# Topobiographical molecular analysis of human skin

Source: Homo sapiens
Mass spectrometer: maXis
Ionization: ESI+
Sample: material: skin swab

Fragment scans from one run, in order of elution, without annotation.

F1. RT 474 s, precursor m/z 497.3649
103.0388[0.08]
217.1204[0.08]
253.1350[0.08]
381.2767[1.00]
382.2784[0.18]
391.4263[0.08]
395.2902[0.09]
396.2873[0.11]
413.3026[0.11]
417.2596[0.13]
423.2948[0.14]
423.3503[0.08]
439.3179[0.42]
440.3150[0.12]
477.3706[0.10]
479.3359[0.10]
495.3451[0.08]
497.3612[0.88]

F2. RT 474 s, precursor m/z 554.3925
120.0546[0.12]
133.0848[0.16]
223.0682[0.16]
311.2936[1.00]
312.2966[0.25]
372.0964[0.12]
471.3675[0.16]
515.3754[0.10]
516.3720[0.12]
530.7539[0.11]
533.3892[0.11]
540.5178[0.10]
545.8760[0.27]
546.3737[0.42]
546.8823[0.18]
548.3564[0.27]
548.8456[0.26]
554.3906[0.53]

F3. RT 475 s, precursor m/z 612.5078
133.0872[0.11]
152.1675[0.03]
153.1624[0.03]
177.1122[0.08]
221.1390[0.06]
265.1642[0.05]
283.1737[0.04]
313.3105[0.13]
314.3131[0.04]
329.2437[0.03]
358.3496[0.04]
371.2296[0.15]
372.2330[0.04]
401.3696[0.03]
595.4760[0.63]
596.4811[0.23]
597.4766[0.05]
612.5040[1.00]

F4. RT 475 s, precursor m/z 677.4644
107.0847[0.08]
175.1378[0.14]
246.8446[0.08]
277.8316[0.09]
293.1314[0.08]
314.2932[0.09]
333.8339[0.08]
337.1009[0.16]
365.1403[0.10]
366.1624[0.08]
385.3182[0.08]
459.2444[0.08]
653.4899[0.08]
661.7391[0.10]
663.4509[0.10]
675.4658[0.12]
675.5012[0.12]
677.4606[1.00]

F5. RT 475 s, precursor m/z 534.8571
144.0841[0.10]
167.1431[0.10]
177.1127[0.16]
277.2089[0.17]
311.2938[1.00]
312.2959[0.39]
347.1763[0.15]
455.3549[0.15]
515.3762[0.12]
515.8703[0.12]
523.8615[0.20]
524.3671[0.42]
524.8665[0.15]
526.3400[0.44]
526.8435[0.23]
532.3760[0.50]
532.8823[0.20]
534.8544[0.71]

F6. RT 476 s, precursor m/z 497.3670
107.0847[0.17]
171.1431[0.17]
192.1279[0.18]
205.1047[0.18]
209.1160[0.18]
227.1262[0.18]
235.1693[0.17]
248.1457[0.20]
279.7304[0.21]
291.2181[0.18]
381.2757[1.00]
382.2798[0.28]
396.2953[0.17]
423.2839[0.20]
439.3193[0.57]
477.3836[0.23]
494.4080[0.21]
495.3448[0.22]

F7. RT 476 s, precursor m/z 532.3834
133.0848[0.15]
270.7099[0.10]
299.0841[0.10]
306.1533[0.11]
311.2957[1.00]
311.3480[0.14]
312.2968[0.29]
455.3542[0.14]
523.8597[0.42]
524.3615[0.26]
526.3409[0.22]
526.8452[0.16]
527.3473[0.11]
529.2775[0.41]
529.3528[0.10]
530.2794[0.48]
530.3508[0.18]
532.3773[0.51]

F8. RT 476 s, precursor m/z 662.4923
100.0548[0.07]
121.1004[0.07]
133.0860[0.09]
145.1254[0.07]
153.1010[0.09]
160.9959[0.07]
175.1404[0.07]
327.2231[0.07]
331.1730[0.07]
365.1237[0.07]
449.3164[0.07]
478.3433[0.07]
541.4053[0.07]
651.3876[0.08]
656.4360[0.08]
658.5310[0.15]
659.5446[0.16]
662.4896[1.00]

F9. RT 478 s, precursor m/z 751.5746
115.1110[0.08]
117.0901[0.06]
173.1532[0.10]
231.1927[0.06]
233.1751[0.06]
233.7507[0.03]
255.1599[0.05]
269.7197[0.04]
295.2041[0.04]
366.1510[0.04]
482.3766[0.03]
555.6495[0.03]
743.0658[0.07]
743.5648[0.07]
749.4073[0.06]
749.5164[0.05]
749.5715[0.04]
751.5720[1.00]

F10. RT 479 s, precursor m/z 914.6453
95.0498[0.04]
111.0839[0.05]
133.0914[0.04]
155.0679[0.04]
171.1375[0.04]
186.0888[0.04]
191.1785[0.04]
215.1069[0.04]
277.0337[0.04]
311.2942[1.00]
312.2971[0.19]
467.3411[0.04]
529.2791[0.08]
531.2878[0.06]
577.2878[0.04]
897.6132[0.07]
912.6200[0.05]
914.6403[0.85]

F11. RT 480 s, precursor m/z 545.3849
91.0647[0.06]
151.1075[0.06]
152.9952[0.06]
216.1345[0.06]
243.1602[0.07]
255.1854[0.06]
265.1808[0.06]
281.2289[0.07]
295.2219[0.06]
301.1371[0.06]
302.2075[0.06]
337.1041[0.06]
339.7228[0.06]
376.2558[0.07]
411.2240[0.06]
421.7610[0.06]
543.2191[0.13]
545.3806[1.00]

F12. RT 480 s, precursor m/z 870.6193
121.1026[0.06]
138.0559[0.06]
199.1690[0.08]
240.1099[0.06]
270.2817[0.05]
303.2141[0.05]
311.2932[1.00]
312.2995[0.26]
313.2970[0.06]
353.3269[0.06]
402.0711[0.06]
462.2704[0.06]
529.2742[0.10]
530.2740[0.20]
853.5865[0.15]
854.5894[0.05]
855.6081[0.05]
870.6139[1.00]

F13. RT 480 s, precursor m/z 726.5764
111.1175[0.07]
133.0882[0.09]
176.1365[0.07]
177.0956[0.08]
272.1971[0.08]
284.2677[0.07]
337.1075[0.10]
338.1087[0.08]
365.1331[0.08]
414.7876[0.10]
485.2910[0.08]
539.3933[0.08]
563.4424[0.08]
682.9888[0.08]
709.5410[0.26]
710.5490[0.15]
724.5238[0.08]
726.5720[1.00]

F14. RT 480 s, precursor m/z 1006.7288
132.1039[0.08]
175.0931[0.08]
227.1989[0.12]
255.2330[0.07]
311.2940[0.53]
312.2970[0.25]
389.2780[0.07]
428.3565[0.07]
443.3896[0.09]
445.3301[0.09]
507.3517[0.07]
529.2771[0.34]
530.2825[0.08]
576.2803[0.07]
803.5448[0.07]
989.6981[0.08]
1004.7819[0.07]
1006.7204[1.00]

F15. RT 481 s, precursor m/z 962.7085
115.1132[0.04]
133.0868[0.03]
227.1978[0.04]
231.1986[0.03]
265.1601[0.03]
289.2368[0.03]
311.2951[0.45]
312.2997[0.17]
313.3021[0.03]
505.3429[0.03]
529.2824[0.04]
678.9729[0.03]
683.3822[0.03]
921.9971[0.02]
945.6674[0.05]
946.6710[0.03]
960.6804[0.03]
962.7023[1.00]

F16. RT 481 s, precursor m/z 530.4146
93.0696[0.04]
115.0902[0.03]
117.0942[0.04]
133.0860[0.05]
158.1280[0.04]
166.9839[0.04]
177.0532[0.03]
195.0991[0.04]
231.2135[0.03]
251.1867[0.04]
269.2464[0.04]
449.3855[0.06]
451.3920[0.04]
453.3075[0.04]
459.2701[0.04]
527.4551[0.05]
528.4039[0.04]
530.4111[1.00]

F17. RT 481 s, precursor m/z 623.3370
107.0827[0.06]
141.1613[0.06]
146.0741[0.06]
161.0957[0.14]
169.0067[0.07]
250.8969[0.06]
258.0612[0.07]
280.1995[0.06]
315.3037[0.06]
317.1562[0.06]
331.2201[0.06]
429.2823[0.06]
435.2180[0.06]
592.4571[0.07]
610.4681[0.06]
621.2684[0.06]
621.4048[0.09]
623.3334[1.00]

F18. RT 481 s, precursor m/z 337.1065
95.0886[0.05]
97.0646[0.05]
133.0883[0.05]
170.9897[0.04]
235.8894[0.04]
244.1439[0.05]
256.1644[0.05]
321.2019[0.04]
337.1044[1.00]

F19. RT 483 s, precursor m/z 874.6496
133.0887[0.04]
177.1088[0.04]
221.1437[0.03]
249.1490[0.03]
309.2804[0.03]
311.2939[0.99]
312.2984[0.28]
368.4258[0.06]
397.3272[0.08]
398.3308[0.07]
497.3638[0.04]
538.3710[0.03]
774.5832[0.03]
826.6859[0.03]
857.6286[0.09]
858.6268[0.04]
860.6281[0.04]
874.6452[1.00]

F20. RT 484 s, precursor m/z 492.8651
115.1116[0.21]
117.0903[0.11]
173.1544[0.36]
175.1336[0.11]
214.1553[0.22]
231.1968[0.19]
233.1756[0.09]
269.7191[0.09]
272.1974[0.10]
298.7391[0.12]
481.8724[0.56]
482.3735[0.38]
482.8745[0.15]
484.3480[0.52]
484.8519[0.29]
485.3499[0.18]
490.3834[0.20]
492.8627[1.00]

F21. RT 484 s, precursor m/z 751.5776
115.0761[0.03]
115.1117[0.07]
117.0914[0.06]
173.1534[0.13]
174.1603[0.03]
175.1362[0.03]
231.1963[0.04]
233.1746[0.02]
327.7556[0.04]
353.2961[0.03]
407.3049[0.03]
503.3515[0.03]
670.2666[0.02]
743.0544[0.06]
743.5663[0.04]
744.0639[0.02]
749.4065[0.06]
751.5719[1.00]

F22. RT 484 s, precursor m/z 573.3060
135.0496[0.10]
207.1742[0.07]
213.1663[0.08]
215.0485[0.07]
251.2560[0.10]
281.1754[0.07]
283.1779[0.07]
294.2149[0.07]
299.2871[0.08]
369.2925[0.07]
405.2946[0.09]
419.1843[0.09]
494.4426[0.15]
502.3752[0.09]
510.4912[0.07]
556.4518[0.10]
571.2823[0.07]
573.3024[1.00]

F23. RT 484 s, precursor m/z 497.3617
115.0732[0.07]
121.1004[0.14]
140.0745[0.08]
147.1164[0.08]
153.9977[0.07]
168.1085[0.08]
173.1512[0.07]
195.1407[0.08]
207.1027[0.08]
227.1293[0.07]
379.0761[0.07]
383.3539[0.07]
407.3184[0.09]
429.2494[0.07]
439.3180[0.11]
495.3395[1.00]
495.8412[0.66]
497.3597[0.32]

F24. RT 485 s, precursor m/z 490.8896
115.1127[0.17]
117.0911[0.12]
173.1528[0.40]
214.1564[0.21]
231.1959[0.26]
243.1764[0.28]
269.7211[0.12]
272.1974[0.14]
272.6972[0.12]
301.2198[0.14]
371.2390[0.12]
481.8721[1.00]
482.3725[0.57]
482.8764[0.18]
484.3500[0.78]
484.8490[0.41]
485.3503[0.19]
490.8857[0.14]

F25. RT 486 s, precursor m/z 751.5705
115.1136[0.14]
117.0916[0.08]
173.1535[0.14]
174.1554[0.05]
175.1336[0.06]
231.1938[0.06]
233.1739[0.05]
234.1778[0.03]
337.0964[0.03]
365.1394[0.04]
743.0557[0.04]
743.5644[0.03]
747.5333[0.05]
748.0272[0.05]
748.5288[0.05]
749.4091[0.08]
750.0159[0.06]
751.5731[1.00]

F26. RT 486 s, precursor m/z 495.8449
115.1112[0.22]
117.0894[0.10]
173.1532[0.19]
214.1533[0.16]
231.1922[0.07]
233.1745[0.08]
243.1788[0.14]
272.1978[0.08]
272.7046[0.11]
301.7203[0.09]
330.2415[0.07]
484.3489[0.39]
484.8504[0.29]
485.3501[0.09]
492.8609[0.23]
493.3631[1.00]
493.8684[0.13]
495.8427[0.46]

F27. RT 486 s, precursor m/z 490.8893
115.1128[0.15]
173.1542[0.45]
174.1574[0.17]
175.1331[0.12]
214.1574[0.20]
231.1954[0.18]
233.1739[0.16]
269.7177[0.15]
272.1943[0.20]
289.2394[0.15]
301.2190[0.13]
481.8698[1.00]
482.3725[0.68]
482.8742[0.27]
484.3467[0.74]
484.8498[0.34]
485.3476[0.21]
490.8836[0.23]

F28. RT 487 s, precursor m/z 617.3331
142.9358[0.06]
151.0391[0.04]
195.0605[0.06]
208.0336[0.03]
239.0871[0.06]
302.2040[0.04]
319.0427[0.03]
340.1773[0.04]
341.3076[0.03]
381.2831[0.04]
441.3782[0.03]
449.3179[0.04]
455.3671[0.03]
497.3771[0.12]
514.3826[0.03]
538.4742[0.04]
539.4738[0.04]
617.3295[1.00]

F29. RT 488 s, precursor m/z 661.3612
142.9384[0.07]
143.1073[0.07]
151.1198[0.04]
195.0612[0.05]
215.1069[0.05]
227.1234[0.05]
239.0914[0.10]
243.9980[0.05]
265.1067[0.07]
317.2413[0.07]
453.3585[0.04]
467.3736[0.09]
541.4045[0.17]
542.4120[0.09]
557.4037[0.06]
641.5156[0.05]
659.4960[0.09]
661.3566[1.00]

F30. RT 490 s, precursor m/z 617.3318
107.0108[0.08]
135.1179[0.09]
151.0319[0.08]
251.1900[0.08]
299.2839[0.08]
309.3030[0.08]
334.2522[0.14]
355.2993[0.08]
406.3042[0.11]
425.3228[0.08]
428.3616[0.09]
470.2815[0.08]
497.3840[0.16]
537.3747[0.11]
537.4423[0.24]
572.4158[0.08]
588.1054[0.08]
617.3300[1.00]

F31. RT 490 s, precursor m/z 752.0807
115.1111[0.10]
117.0916[0.15]
159.1363[0.04]
173.1535[0.17]
174.1573[0.08]
184.0730[0.04]
231.1919[0.10]
232.1942[0.04]
233.1699[0.04]
429.2813[0.04]
743.0786[0.05]
744.0671[0.05]
749.4091[0.18]
749.4890[0.07]
750.4122[0.17]
750.4824[0.05]
750.5478[0.06]
752.0755[1.00]

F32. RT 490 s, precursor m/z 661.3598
107.0088[0.02]
131.0049[0.02]
142.9382[0.02]
195.0618[0.02]
221.0759[0.02]
237.0735[0.01]
239.0870[0.03]
265.1059[0.01]
283.1138[0.02]
467.3800[0.02]
541.4075[0.11]
542.4121[0.05]
543.4178[0.03]
581.3987[0.02]
582.4887[0.03]
650.9710[0.03]
659.4723[0.08]
661.3572[1.00]

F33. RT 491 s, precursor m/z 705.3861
125.1040[0.04]
165.0091[0.03]
214.1545[0.04]
243.1231[0.04]
249.2214[0.04]
254.1448[0.04]
283.1193[0.05]
283.2631[0.04]
361.2678[0.03]
365.1349[0.05]
366.1386[0.04]
405.2918[0.05]
541.3952[0.04]
585.4328[0.28]
586.4376[0.10]
603.4266[0.05]
604.4509[0.04]
705.3813[1.00]

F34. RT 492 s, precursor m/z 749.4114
115.1127[0.11]
117.0917[0.10]
173.1540[0.42]
175.1315[0.09]
231.1968[0.20]
233.1735[0.18]
269.7206[0.10]
270.2217[0.13]
279.2220[0.08]
298.7373[0.15]
301.2164[0.11]
353.1588[0.08]
629.4620[0.32]
630.4582[0.17]
649.4798[0.13]
661.3493[0.08]
743.0560[0.08]
749.4092[1.00]

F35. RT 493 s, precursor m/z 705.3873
195.0599[0.01]
239.0889[0.02]
243.1190[0.01]
265.1024[0.01]
283.1135[0.01]
287.1475[0.01]
365.1322[0.01]
405.2925[0.01]
585.4344[0.16]
586.4354[0.05]
587.4456[0.01]
601.4277[0.01]
603.4431[0.01]
604.4410[0.01]
605.4479[0.01]
625.4301[0.01]
625.4956[0.01]
705.3839[1.00]

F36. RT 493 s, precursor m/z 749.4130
115.1122[0.06]
117.0923[0.05]
142.9405[0.04]
173.1535[0.11]
174.1562[0.06]
231.2001[0.05]
233.1745[0.06]
241.2034[0.04]
269.7194[0.04]
272.1971[0.06]
289.2385[0.04]
298.7395[0.04]
629.4617[0.26]
630.4591[0.10]
631.4634[0.05]
648.4751[0.12]
649.4763[0.07]
749.4086[1.00]

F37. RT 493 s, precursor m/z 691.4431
125.0951[0.09]
209.0797[0.18]
210.0894[0.08]
216.1315[0.07]
227.1262[0.18]
228.1282[0.08]
265.1646[0.07]
397.2259[0.16]
415.2391[0.14]
416.2392[0.11]
435.2035[0.08]
483.3682[0.13]
485.3579[0.11]
653.4579[0.11]
654.4584[0.15]
689.4302[0.14]
689.4983[0.11]
691.4379[1.00]

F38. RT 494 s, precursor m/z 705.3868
142.9375[0.02]
151.0358[0.01]
239.0876[0.02]
265.1024[0.02]
283.1147[0.01]
287.1487[0.01]
309.1271[0.01]
365.1348[0.01]
585.4349[0.20]
586.4374[0.06]
587.4397[0.01]
601.4288[0.02]
603.4401[0.02]
604.4427[0.01]
605.4527[0.03]
625.4878[0.01]
626.5244[0.01]
705.3831[1.00]

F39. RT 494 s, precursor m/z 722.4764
117.0920[0.05]
133.0896[0.11]
171.0990[0.05]
175.1195[0.05]
227.1284[0.05]
227.2007[0.06]
247.0572[0.05]
469.2462[0.06]
625.4893[0.14]
626.4876[0.06]
626.5177[0.13]
642.5148[1.00]
643.5193[0.66]
644.5204[0.16]
647.4729[0.31]
648.4760[0.06]
714.2380[0.05]
719.5121[0.07]

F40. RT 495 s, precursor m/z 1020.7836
115.1114[0.04]
117.0903[0.04]
173.1535[0.06]
231.1935[0.04]
232.1971[0.03]
289.2365[0.02]
291.2103[0.02]
301.2095[0.01]
348.2813[0.02]
881.4873[0.02]
882.4954[0.02]
927.5844[0.02]
937.1230[0.02]
1001.5893[0.02]
1003.7480[0.02]
1004.7339[0.04]
1004.7781[0.02]
1020.7742[1.00]

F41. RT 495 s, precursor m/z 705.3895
151.0328[0.05]
177.1115[0.08]
195.0580[0.04]
221.0779[0.05]
239.0904[0.07]
253.8469[0.05]
365.1375[0.13]
366.1346[0.05]
380.3276[0.04]
585.4357[0.31]
586.4417[0.13]
587.4471[0.05]
588.4508[0.06]
601.4275[0.05]
604.4554[0.05]
625.4844[0.07]
659.8791[0.05]
705.3834[1.00]

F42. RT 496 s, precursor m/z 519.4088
115.1120[0.30]
117.0905[0.12]
173.1536[0.36]
175.1334[0.08]
214.1579[0.10]
231.1958[0.19]
233.1761[0.11]
241.2000[0.11]
243.1761[0.13]
269.7192[0.21]
272.1975[0.11]
298.7411[0.13]
510.8917[1.00]
511.3948[0.71]
511.8957[0.20]
513.3707[0.38]
513.8717[0.28]
519.4042[0.92]

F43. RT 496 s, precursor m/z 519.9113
115.1118[0.21]
117.0919[0.15]
173.1538[0.39]
174.1563[0.10]
175.1322[0.10]
231.1948[0.18]
233.1762[0.12]
243.1770[0.11]
269.7207[0.16]
272.1987[0.10]
289.2369[0.10]
298.7406[0.13]
510.8920[1.00]
511.3925[0.69]
511.8948[0.24]
513.3702[0.38]
513.8714[0.27]
519.9064[0.60]

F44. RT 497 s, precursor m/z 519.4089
115.1121[0.22]
117.0924[0.08]
173.1539[0.41]
214.1547[0.08]
231.1952[0.11]
233.1756[0.15]
243.1764[0.11]
269.7206[0.16]
272.1980[0.07]
298.7390[0.11]
327.7593[0.07]
510.8919[1.00]
511.3942[0.54]
511.8946[0.20]
513.3696[0.37]
513.8710[0.18]
514.3724[0.08]
519.4047[0.65]

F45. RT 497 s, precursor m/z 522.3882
115.1117[0.35]
117.0916[0.20]
173.1533[0.49]
231.1949[0.20]
243.1763[0.19]
269.7197[0.17]
272.1960[0.13]
298.7394[0.14]
510.8939[0.74]
511.3934[0.78]
511.8947[0.22]
513.3687[0.55]
513.8723[0.27]
514.3744[0.15]
519.4056[0.41]
519.9071[0.41]
520.4075[0.16]
522.3848[1.00]

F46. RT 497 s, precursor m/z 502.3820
115.1121[0.24]
117.0920[0.56]
173.1544[1.00]
174.1594[0.12]
175.1333[0.60]
229.1416[0.24]
231.1548[0.15]
231.1963[0.16]
233.1763[0.85]
291.2169[0.47]
292.2183[0.12]
313.2745[0.17]
314.2772[0.12]
349.2586[0.39]
407.3031[0.19]
467.3709[0.12]
468.3698[0.16]
499.3944[0.29]

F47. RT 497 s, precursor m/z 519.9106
115.1121[0.23]
117.0910[0.10]
173.1541[0.45]
214.1546[0.14]
231.1962[0.19]
233.1760[0.08]
241.1984[0.08]
269.7185[0.13]
272.1958[0.08]
298.7393[0.10]
301.2176[0.08]
510.8926[1.00]
511.3937[0.54]
511.8967[0.25]
512.4007[0.08]
513.3707[0.30]
513.8706[0.18]
519.9070[0.45]

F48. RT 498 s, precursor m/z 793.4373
147.1188[0.07]
227.2022[0.08]
237.0788[0.11]
256.2363[0.06]
283.1143[0.06]
293.2064[0.09]
304.8399[0.06]
309.2853[0.06]
337.0989[0.06]
343.3234[0.08]
349.8413[0.06]
673.4890[0.40]
674.4861[0.09]
675.4949[0.07]
692.4974[0.15]
713.5492[0.07]
790.9868[0.08]
793.4330[1.00]

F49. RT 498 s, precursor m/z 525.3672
115.1122[0.25]
173.1557[0.27]
174.1561[0.16]
185.1380[0.15]
214.1571[0.27]
231.1943[0.15]
243.1767[0.14]
272.1979[0.16]
272.6972[0.14]
513.3681[0.30]
513.8705[0.50]
514.3706[0.39]
514.8745[0.19]
521.8815[0.83]
522.3844[1.00]
522.8843[0.76]
523.3907[0.33]
525.3652[0.70]

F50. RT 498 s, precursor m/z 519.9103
115.1130[0.26]
117.0914[0.08]
173.1543[0.48]
175.1358[0.07]
231.1952[0.21]
233.1739[0.10]
243.1771[0.07]
269.7201[0.22]
272.1976[0.10]
298.7400[0.11]
301.2175[0.11]
510.8914[1.00]
511.3932[0.53]
511.8934[0.19]
513.3698[0.51]
513.8717[0.21]
514.3704[0.11]
519.9062[0.41]

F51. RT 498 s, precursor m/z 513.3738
115.1126[0.39]
117.0912[0.41]
159.1400[0.13]
173.1536[1.00]
174.1556[0.20]
175.1330[0.19]
185.1342[0.20]
203.1628[0.08]
214.1525[0.09]
231.1948[0.59]
233.1738[0.36]
234.1783[0.09]
289.2386[0.15]
291.2132[0.15]
347.2816[0.09]
405.3169[0.11]
429.2767[0.08]
511.4002[0.15]

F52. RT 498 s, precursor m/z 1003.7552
115.1138[0.27]
117.0900[0.13]
160.1394[0.10]
173.1539[1.00]
174.1598[0.11]
175.1302[0.14]
231.1947[0.74]
232.1969[0.11]
233.1725[0.12]
247.1873[0.07]
249.2033[0.16]
289.2386[0.37]
290.2352[0.09]
347.2800[0.19]
349.2589[0.16]
405.3215[0.08]
449.1772[0.07]
1003.7510[0.14]

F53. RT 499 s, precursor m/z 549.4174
133.0837[0.09]
227.1293[0.14]
228.1346[0.12]
245.1404[0.17]
246.1428[0.13]
278.2759[0.09]
341.3033[0.12]
511.3983[0.19]
539.5018[0.15]
540.9009[0.56]
541.4037[0.18]
541.9002[0.18]
543.3910[0.10]
546.4078[0.12]
547.3160[0.11]
547.4247[0.16]
547.7530[0.11]
549.4164[1.00]

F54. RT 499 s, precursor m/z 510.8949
115.1117[0.47]
117.0909[0.26]
173.1540[1.00]
174.1563[0.15]
175.1331[0.17]
185.1346[0.19]
214.1571[0.30]
231.1940[0.42]
243.1746[0.23]
269.7188[0.31]
289.2362[0.23]
291.2175[0.19]
298.7385[0.18]
301.7202[0.16]
347.2802[0.29]
405.3214[0.19]
508.3713[0.29]
510.8905[0.78]

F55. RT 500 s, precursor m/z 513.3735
115.0774[0.11]
115.1125[0.52]
117.0919[0.25]
133.0850[0.10]
173.1535[1.00]
174.1547[0.15]
175.1319[0.28]
176.1350[0.11]
185.1326[0.11]
214.1557[0.20]
231.1967[0.32]
232.1999[0.09]
233.1765[0.47]
289.2387[0.20]
291.2189[0.10]
309.2279[0.10]
313.1975[0.10]
405.3195[0.13]

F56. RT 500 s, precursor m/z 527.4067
102.0654[0.10]
109.1026[0.13]
199.1296[0.11]
221.1378[0.14]
226.2223[0.09]
229.1455[0.22]
493.3820[0.14]
518.8899[0.43]
519.3890[0.18]
519.8920[0.12]
521.3606[0.21]
521.8634[0.20]
522.3721[0.12]
524.3610[1.00]
524.5012[0.13]
524.8597[0.78]
525.3635[0.35]
527.4025[0.75]

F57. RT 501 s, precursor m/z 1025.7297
115.1094[0.03]
173.1541[0.04]
175.1295[0.03]
195.1018[0.02]
227.1998[0.04]
231.1905[0.03]
239.0604[0.02]
249.1866[0.03]
416.3194[0.02]
455.2440[0.04]
462.3172[0.03]
529.3398[0.02]
1020.7756[0.10]
1021.7789[0.41]
1022.7812[0.22]
1023.7125[0.03]
1023.7816[0.07]
1025.7308[1.00]

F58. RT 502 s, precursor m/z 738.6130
145.1222[1.00]
173.1577[0.15]
187.0065[0.09]
214.1219[0.09]
217.1814[0.29]
228.2092[0.09]
259.1354[0.09]
283.2494[0.09]
289.2349[0.38]
290.2427[0.20]
298.7335[0.10]
361.2933[0.12]
505.4046[0.14]
599.4296[0.13]
600.4216[0.10]
649.5242[0.10]
721.5813[0.22]
738.6061[0.18]

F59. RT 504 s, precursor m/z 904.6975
117.0910[0.07]
138.9028[0.06]
171.1354[0.06]
174.0057[0.07]
185.1489[0.07]
194.0897[0.07]
202.0949[0.07]
211.0671[0.06]
214.1806[0.07]
223.1410[0.07]
227.2163[0.07]
385.2794[0.07]
546.3210[0.06]
887.6735[0.12]
888.6390[0.06]
902.6846[0.08]
902.9140[0.07]
904.6907[1.00]

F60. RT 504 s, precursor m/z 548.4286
173.1536[0.18]
189.1087[0.10]
231.1981[0.25]
233.1665[0.10]
238.1392[0.09]
295.2187[0.12]
299.2425[0.10]
323.2505[0.09]
327.7641[0.16]
356.2629[0.10]
465.3682[0.12]
527.9962[0.09]
533.0058[0.10]
539.9144[0.41]
540.4103[0.21]
540.9149[0.25]
546.4092[0.12]
548.4214[1.00]

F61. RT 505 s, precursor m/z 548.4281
115.0787[0.22]
117.0913[0.19]
173.1572[0.29]
231.1945[0.27]
243.1694[0.17]
269.7205[0.16]
290.2385[0.14]
298.7473[0.22]
333.8667[0.14]
481.3919[0.16]
529.4221[0.18]
539.9117[0.65]
540.4146[0.45]
540.9152[0.52]
541.4177[0.22]
542.3893[0.50]
542.8999[0.23]
548.4255[1.00]

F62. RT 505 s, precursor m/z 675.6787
108.0932[0.09]
159.0042[0.09]
184.8892[0.08]
272.6991[0.09]
284.2655[0.09]
303.3075[0.17]
337.1023[0.15]
337.2610[0.09]
338.3415[1.00]
339.3490[0.26]
391.3399[0.09]
402.1746[0.09]
415.2168[0.09]
586.4186[0.09]
651.9712[0.09]
653.6627[0.09]
670.4621[0.09]
673.4980[0.25]

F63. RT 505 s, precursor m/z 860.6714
115.1094[0.08]
133.0862[0.08]
177.0056[0.08]
177.1193[0.10]
203.1051[0.07]
227.1263[0.09]
231.1892[0.08]
295.2252[0.09]
302.2108[0.08]
385.3611[0.11]
468.3816[0.08]
474.3642[0.07]
477.3480[0.08]
814.3165[0.08]
843.6404[0.13]
844.6520[0.07]
844.8771[0.07]
860.6642[1.00]

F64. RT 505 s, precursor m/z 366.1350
139.1114[0.24]
147.1212[0.22]
243.1012[0.21]
324.3236[0.14]
338.1817[0.20]
366.1392[1.00]

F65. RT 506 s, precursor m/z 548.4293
115.1127[0.18]
173.1540[0.28]
231.1965[0.11]
233.1734[0.08]
243.1749[0.06]
269.7207[0.16]
270.2219[0.07]
272.2037[0.09]
289.2410[0.06]
298.7360[0.06]
330.2413[0.07]
511.3914[0.06]
539.9136[0.61]
540.4130[0.45]
540.9164[0.16]
542.3875[0.17]
542.8917[0.13]
548.4257[1.00]

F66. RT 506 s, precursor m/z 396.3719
107.0867[0.11]
117.0695[0.13]
128.0602[0.11]
131.0836[0.20]
133.0999[0.32]
145.1008[0.51]
147.1173[0.29]
150.0282[0.11]
159.1168[0.38]
165.1646[0.11]
173.1324[0.15]
201.1653[0.12]
213.1620[0.12]
247.2403[0.12]
255.2124[0.22]
393.3023[0.20]
394.3030[0.39]
396.3717[1.00]

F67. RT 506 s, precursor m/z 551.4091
173.1542[0.41]
174.1585[0.12]
231.1990[0.21]
241.2005[0.11]
243.1775[0.28]
295.2225[0.12]
298.7392[0.11]
539.9087[0.45]
540.4136[0.56]
540.9141[0.21]
541.4168[0.14]
542.3898[0.46]
542.8905[0.26]
543.3924[0.14]
548.4272[0.68]
548.9279[0.78]
549.4255[0.35]
551.4053[1.00]

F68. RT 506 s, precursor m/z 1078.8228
97.1018[0.03]
171.1510[0.03]
173.1563[0.04]
231.1942[0.05]
253.2073[0.03]
289.2503[0.03]
290.2385[0.02]
311.9518[0.03]
340.9110[0.03]
369.1129[0.03]
413.2707[0.02]
567.3802[0.03]
686.4346[0.02]
691.0710[0.03]
1061.7795[0.02]
1062.7897[0.03]
1075.0983[0.03]
1078.8157[1.00]

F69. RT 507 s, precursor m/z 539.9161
115.1128[0.27]
117.0897[0.12]
173.1548[0.58]
174.1539[0.10]
214.1548[0.22]
231.1949[0.21]
232.1964[0.14]
233.1752[0.16]
243.1750[0.16]
269.7220[0.35]
270.2210[0.10]
272.7016[0.10]
289.2369[0.10]
298.7406[0.13]
301.2211[0.12]
327.7615[0.17]
405.3228[0.10]
539.9131[1.00]

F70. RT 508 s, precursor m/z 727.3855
119.0786[0.07]
132.1017[0.07]
135.1213[0.08]
160.9860[0.07]
171.1381[0.08]
259.1869[0.07]
295.2596[0.07]
311.2150[0.07]
337.1050[1.00]
338.1064[0.20]
363.1861[0.07]
413.2677[0.12]
447.1403[0.08]
576.3474[0.08]
591.3691[0.08]
689.9170[0.08]
694.5777[0.07]
724.5479[0.07]

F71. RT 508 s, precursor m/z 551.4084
115.1122[0.14]
117.0920[0.17]
173.1542[0.32]
214.1558[0.11]
231.1965[0.14]
243.1775[0.12]
269.7204[0.12]
272.1984[0.15]
539.9147[0.55]
540.4155[0.47]
540.9154[0.32]
541.4153[0.14]
542.3900[0.44]
542.8923[0.31]
548.4261[0.52]
548.9285[0.83]
549.4298[0.43]
551.4072[1.00]

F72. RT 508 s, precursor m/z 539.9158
115.1124[0.59]
117.0920[0.29]
173.1543[0.81]
175.1331[0.18]
214.1556[0.15]
231.1953[0.36]
233.1744[0.24]
243.1768[0.16]
269.7213[0.44]
272.1956[0.16]
289.2347[0.18]
298.7408[0.20]
301.2212[0.16]
327.7600[0.16]
347.2830[0.15]
405.3217[0.15]
463.3590[0.14]
539.9141[1.00]

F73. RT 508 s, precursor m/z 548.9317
115.1124[0.25]
117.0914[0.10]
173.1535[0.42]
174.1583[0.09]
175.1331[0.08]
231.1956[0.21]
233.1749[0.10]
269.7190[0.10]
298.7399[0.11]
327.7601[0.08]
539.9127[0.83]
540.4150[0.64]
540.9155[0.29]
541.4152[0.09]
542.3907[0.43]
542.8937[0.20]
543.3907[0.08]
548.9277[1.00]

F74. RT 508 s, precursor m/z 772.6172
109.1015[0.05]
122.1024[0.06]
133.0898[0.10]
155.1770[0.05]
159.1348[0.05]
177.1141[0.07]
208.9410[0.05]
233.1767[0.09]
241.1957[0.05]
269.7167[0.05]
328.2564[0.05]
337.3235[0.05]
379.2895[0.05]
613.3605[0.05]
755.5898[0.20]
756.5950[0.06]
757.5969[0.06]
772.6153[1.00]
